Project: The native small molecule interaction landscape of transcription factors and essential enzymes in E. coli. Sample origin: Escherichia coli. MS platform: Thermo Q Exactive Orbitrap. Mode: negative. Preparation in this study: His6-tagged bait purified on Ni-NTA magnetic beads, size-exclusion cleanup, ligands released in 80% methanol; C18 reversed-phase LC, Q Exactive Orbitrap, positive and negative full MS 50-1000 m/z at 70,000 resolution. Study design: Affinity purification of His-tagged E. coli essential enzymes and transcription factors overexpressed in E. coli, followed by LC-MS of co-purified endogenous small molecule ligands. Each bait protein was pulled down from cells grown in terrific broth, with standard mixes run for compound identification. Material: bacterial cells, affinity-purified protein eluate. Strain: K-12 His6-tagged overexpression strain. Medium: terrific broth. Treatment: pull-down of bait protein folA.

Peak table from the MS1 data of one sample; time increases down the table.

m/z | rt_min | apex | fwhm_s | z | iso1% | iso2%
284.898 | 1.90 | 6.4e4 | 23 | - | - | -
562.798 | 1.90 | 4.6e4 | 40 | - | - | -
355.872 | 1.90 | 4.0e4 | 13 | - | - | -
246.903 | 1.90 | 2.4e4 | 31 | - | - | -
452.817 | 1.90 | 1.7e4 | 74 | - | - | -
628.770 | 1.92 | 5.4e4 | 37 | - | - | -
840.698 | 1.92 | 4.6e4 | 32 | - | - | -
206.928 | 1.92 | 3.9e4 | 28 | - | - | -
567.800 | 1.92 | 2.1e4 | 37 | - | - | -
180.931 | 1.92 | 1.5e4 | 17 | - | - | -
109.039 | 1.92 | 1.4e4 | 31 | - | - | -
272.900 | 1.94 | 4.4e4 | 27 | - | - | -
734.734 | 1.94 | 3.8e4 | 32 | - | - | -
312.893 | 1.94 | 3.5e4 | 27 | - | - | -
378.864 | 1.94 | 2.7e4 | 29 | - | - | -
681.752 | 1.94 | 2.3e4 | 19 | - | - | -
418.857 | 1.94 | 2.0e4 | 33 | - | - | -
237.134 | 1.94 | 1.8e4 | 203 | - | - | -
225.185 | 1.94 | 1.7e4 | 176 | - | - | -
281.160 | 1.94 | 1.4e4 | 124 | - | - | -
166.935 | 1.94 | 1.4e4 | 13 | - | - | -
182.930 | 1.96 | 7.2e4 | 32 | - | - | -
456.834 | 1.96 | 7.1e4 | 36 | - | - | -
200.941 | 1.96 | 5.3e4 | 28 | - | - | -
408.854 | 1.96 | 4.8e4 | 27 | - | - | -
326.851 | 1.96 | 2.3e4 | 26 | - | - | -
288.895 | 1.96 | 2.2e4 | 20 | - | - | -
484.829 | 1.96 | 1.7e4 | 24 | - | - | -
138.940 | 1.98 | 1.1e5 | 26 | - | - | -
206.910 | 1.98 | 1.9e4 | 29 | - | - | -
375.868 | 2.00 | 3.2e4 | 24 | - | - | -
220.886 | 2.00 | 2.9e4 | 20 | - | - | -
346.852 | 2.00 | 2.5e4 | 93 | - | - | -
118.028 | 2.00 | 2.2e4 | 256 | - | - | -
366.843 | 2.00 | 2.1e4 | 36 | - | - | -
184.946 | 2.00 | 1.5e4 | 17 | - | - | -
116.958 | 2.03 | 8.5e4 | 45 | - | - | -
160.948 | 2.03 | 3.6e4 | 35 | - | - | -
119.024 | 2.03 | 3.2e4 | 349 | - | - | -
156.951 | 2.03 | 3.0e4 | 31 | - | - | -
281.878 | 2.03 | 2.5e4 | 95 | - | - | -
668.762 | 2.03 | 2.3e4 | 35 | - | - | -
432.815 | 2.03 | 2.2e4 | 29 | - | - | -
648.768 | 2.03 | 2.1e4 | 14 | - | - | -
180.066 | 2.03 | 1.5e4 | 8 | - | - | -
133.065 | 2.03 | 1.3e4 | 10 | - | - | -
134.060 | 2.05 | 1.1e4 | 14 | - | - | -
260.879 | 2.07 | 2.8e4 | 28 | - | - | -
856.672 | 2.07 | 1.5e4 | 29 | - | - | -
1381.968 | 2.09 | 1.7e4 | 110 | - | - | -
107.049 | 2.09 | 1.2e4 | 54 | - | - | -
132.065 | 2.11 | 1.3e4 | 27 | - | - | -
159.083 | 2.11 | 1.1e4 | 10 | - | - | -
285.270 | 2.11 | 1.1e4 | 6 | - | - | -
285.134 | 2.13 | 1.7e4 | 26 | - | - | -
193.923 | 2.13 | 1.3e4 | 12 | - | - | -
320.872 | 2.13 | 1.2e4 | 10 | - | - | -
186.084 | 2.13 | 1.2e4 | 27 | - | - | -
179.107 | 2.13 | 1.1e4 | 9 | - | - | -
538.779 | 2.15 | 1.6e4 | 33 | - | - | -
247.170 | 2.15 | 1.2e4 | 8 | - | - | -
145.013 | 2.15 | 1.1e4 | 8 | - | - | -
125.899 | 2.20 | 1.9e4 | 29 | - | - | -
386.845 | 2.22 | 1.8e4 | 77 | - | - | -
144.990 | 2.22 | 1.5e4 | 12 | - | - | -
644.744 | 2.22 | 1.4e4 | 19 | - | - | -
558.780 | 2.24 | 1.4e4 | 56 | - | - | -
134.023 | 2.24 | 1.2e4 | 22 | - | - | -
214.907 | 2.26 | 2.8e4 | 73 | - | - | -
137.096 | 2.28 | 1.2e4 | 12 | - | - | -
244.985 | 2.30 | 1.3e4 | 76 | - | - | -
240.887 | 2.32 | 3.7e4 | 86 | - | - | -
280.880 | 2.32 | 3.0e4 | 88 | - | - | -
144.054 | 2.32 | 1.2e4 | 10 | - | - | -
164.955 | 2.32 | 9.6e3 | 12 | - | - | -
270.888 | 2.35 | 1.8e4 | 82 | - | - | -
171.029 | 2.35 | 1.2e4 | 18 | - | - | -
132.073 | 2.37 | 1.2e4 | 5 | - | - | -
233.190 | 2.39 | 1.4e4 | 56 | - | - | -
200.136 | 2.39 | 1.2e4 | 9 | - | - | -
112.003 | 2.39 | 1.0e4 | 17 | - | - | -
118.050 | 2.41 | 2.7e4 | 121 | - | - | -
313.165 | 2.41 | 1.2e4 | 10 | - | - | -
209.154 | 2.41 | 1.1e4 | 13 | - | - | -
215.905 | 2.43 | 3.5e4 | 88 | - | - | -
207.102 | 2.43 | 1.7e4 | 122 | - | - | -
321.870 | 2.43 | 1.4e4 | 50 | - | - | -
1281.974 | 2.43 | 1.1e4 | 22 | - | - | -
277.144 | 2.43 | 1.1e4 | 14 | - | - | -
192.925 | 2.45 | 2.0e4 | 65 | - | - | -
242.212 | 2.45 | 1.1e4 | 8 | - | - | -
221.117 | 2.49 | 1.3e4 | 23 | - | - | -
193.107 | 2.49 | 1.3e4 | 28 | - | - | -
145.040 | 2.49 | 1.1e4 | 17 | - | - | -
270.812 | 2.52 | 8.1e4 | 282 | - | - | -
293.175 | 2.52 | 1.5e4 | 88 | - | - | -
137.096 | 2.52 | 1.3e4 | 18 | - | - | -
144.990 | 2.52 | 1.3e4 | 27 | - | - | -
179.107 | 2.52 | 9.9e3 | 13 | - | - | -
242.882 | 2.54 | 1.5e4 | 49 | - | - | -
